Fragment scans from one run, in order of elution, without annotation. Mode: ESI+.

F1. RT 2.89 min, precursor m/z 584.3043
```text
317.146, 1000
155.081, 400
212.102, 387
300.120, 190
318.147, 185
220.092, 175
127.085, 163
203.066, 91
184.107, 76
299.135, 66
```

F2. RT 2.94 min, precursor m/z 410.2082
```text
110.071, 1000
235.118, 228
70.066, 212
330.190, 203
183.149, 173
325.184, 166
252.108, 162
393.196, 113
227.102, 109
129.101, 105
```

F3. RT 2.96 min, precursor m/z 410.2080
```text
110.070, 1000
330.190, 182
70.064, 180
235.084, 158
235.116, 157
84.044, 148
392.695, 134
245.114, 118
231.123, 116
101.071, 104
```

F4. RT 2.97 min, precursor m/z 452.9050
```text
231.123, 1000
245.113, 511
110.070, 480
129.101, 246
183.147, 174
266.159, 148
232.127, 143
156.076, 136
252.108, 123
84.079, 117
```

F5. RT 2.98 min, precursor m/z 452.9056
```text
231.124, 1000
110.070, 868
245.113, 492
266.159, 243
70.066, 215
129.100, 190
232.125, 178
183.149, 172
252.110, 157
84.078, 150
```

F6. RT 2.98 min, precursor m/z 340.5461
```text
129.102, 1000
84.080, 560
110.070, 491
231.123, 401
86.095, 328
120.080, 268
209.091, 218
240.134, 158
183.149, 153
226.116, 150
```

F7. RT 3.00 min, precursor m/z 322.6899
```text
175.118, 1000
288.201, 424
84.044, 423
86.096, 381
183.112, 337
155.117, 248
158.091, 239
181.060, 225
271.178, 201
200.138, 196
```

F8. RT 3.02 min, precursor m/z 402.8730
```text
110.070, 1000
175.118, 918
272.171, 860
129.101, 583
255.144, 391
84.081, 375
86.096, 280
158.091, 265
84.044, 175
235.120, 171
```

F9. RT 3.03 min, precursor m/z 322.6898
```text
175.118, 1000
84.044, 590
288.202, 446
86.096, 418
183.112, 396
155.117, 271
158.092, 240
116.070, 235
181.060, 233
200.139, 196
```

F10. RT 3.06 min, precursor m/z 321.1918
```text
175.118, 1000
110.071, 964
288.203, 407
116.070, 398
84.044, 375
183.112, 363
84.080, 333
86.096, 314
70.065, 241
155.118, 236
```

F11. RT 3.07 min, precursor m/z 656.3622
```text
656.361, 1000
230.113, 792
541.300, 732
183.149, 622
440.247, 548
211.144, 542
523.285, 510
331.160, 475
312.191, 448
217.121, 375
```

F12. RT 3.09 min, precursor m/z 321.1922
```text
110.071, 1000
175.119, 453
84.080, 376
156.077, 329
86.096, 291
70.065, 258
166.060, 248
129.102, 217
136.076, 213
127.087, 207
```

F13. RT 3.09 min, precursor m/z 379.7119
```text
175.118, 1000
288.202, 480
86.096, 324
157.060, 246
158.092, 236
102.055, 230
271.176, 222
200.138, 195
84.044, 162
181.060, 160
```

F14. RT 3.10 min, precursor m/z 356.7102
```text
110.071, 1000
120.080, 400
84.081, 358
217.134, 285
70.065, 234
129.100, 158
245.128, 137
166.061, 135
223.155, 128
237.122, 127
```

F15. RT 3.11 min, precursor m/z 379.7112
```text
175.118, 1000
288.203, 476
86.097, 459
158.092, 247
102.055, 244
200.139, 232
157.061, 227
87.055, 206
116.070, 170
271.175, 168
```

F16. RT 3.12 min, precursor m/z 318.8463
```text
156.076, 1000
110.070, 938
129.102, 716
127.086, 346
240.133, 319
187.108, 317
86.097, 314
84.081, 301
155.081, 257
72.081, 204
```

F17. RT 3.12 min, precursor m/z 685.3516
```text
317.145, 1000
183.149, 307
341.218, 293
256.129, 271
685.351, 227
212.103, 176
318.148, 154
369.212, 123
300.118, 119
220.092, 96
```

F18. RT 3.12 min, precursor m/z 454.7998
```text
372.224, 1000
129.102, 793
84.080, 636
226.118, 625
183.149, 492
258.146, 260
169.132, 247
110.071, 244
373.227, 232
337.186, 220
```

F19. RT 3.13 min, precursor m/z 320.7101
```text
110.071, 1000
156.076, 868
129.101, 548
86.096, 339
155.081, 299
84.080, 295
127.085, 241
175.120, 188
187.108, 186
166.059, 182
```

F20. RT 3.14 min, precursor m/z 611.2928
```text
116.070, 1000
86.096, 563
171.112, 514
129.102, 375
258.144, 203
104.052, 197
247.110, 183
186.123, 150
189.086, 142
217.082, 124
```

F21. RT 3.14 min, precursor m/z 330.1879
```text
129.101, 1000
84.081, 216
212.138, 155
226.155, 110
72.080, 91
70.065, 79
240.135, 78
104.052, 72
130.105, 65
210.160, 60
```

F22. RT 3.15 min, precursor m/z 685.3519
```text
317.145, 1000
183.150, 380
341.218, 361
256.128, 319
685.352, 268
212.101, 232
318.147, 142
300.121, 139
220.090, 113
369.212, 112
```

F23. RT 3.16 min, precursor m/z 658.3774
```text
215.139, 1000
444.244, 497
325.187, 370
230.112, 367
316.187, 253
426.235, 231
101.070, 185
212.101, 180
216.141, 161
197.127, 158
```

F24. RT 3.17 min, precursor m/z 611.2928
```text
116.070, 1000
86.096, 563
171.113, 417
129.101, 333
104.053, 261
247.111, 197
256.094, 149
258.144, 140
185.092, 126
189.086, 119
```

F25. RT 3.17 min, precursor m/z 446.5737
```text
129.102, 1000
110.071, 748
86.096, 599
185.164, 479
243.108, 445
142.122, 431
226.155, 281
225.096, 243
84.080, 214
159.076, 178
```

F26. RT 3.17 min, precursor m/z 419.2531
```text
129.102, 1000
244.167, 569
84.081, 300
70.065, 225
226.156, 198
147.113, 160
325.221, 144
72.081, 141
205.099, 121
110.070, 93
```

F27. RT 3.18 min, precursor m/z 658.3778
```text
215.139, 1000
444.245, 618
325.187, 304
230.113, 298
316.186, 230
358.173, 199
426.234, 182
212.103, 175
310.177, 165
331.159, 154
```

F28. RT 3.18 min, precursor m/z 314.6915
```text
129.102, 1000
70.065, 472
84.081, 440
72.082, 358
244.164, 330
110.070, 329
226.153, 262
147.113, 214
240.134, 163
231.122, 162
```

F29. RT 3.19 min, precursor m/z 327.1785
```text
110.070, 1000
129.101, 433
84.044, 398
86.096, 329
84.080, 205
70.065, 203
176.119, 199
116.070, 196
197.128, 171
231.123, 169
```

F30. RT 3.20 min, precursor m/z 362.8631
```text
129.102, 1000
213.123, 770
159.090, 562
120.079, 472
84.080, 423
70.065, 369
116.071, 334
130.064, 326
244.164, 193
110.070, 191
```

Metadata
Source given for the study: food metagenome
MS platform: maXis
Sample: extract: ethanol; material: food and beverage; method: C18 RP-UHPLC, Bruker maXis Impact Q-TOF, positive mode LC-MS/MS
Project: Global Foodomics dataset 3500
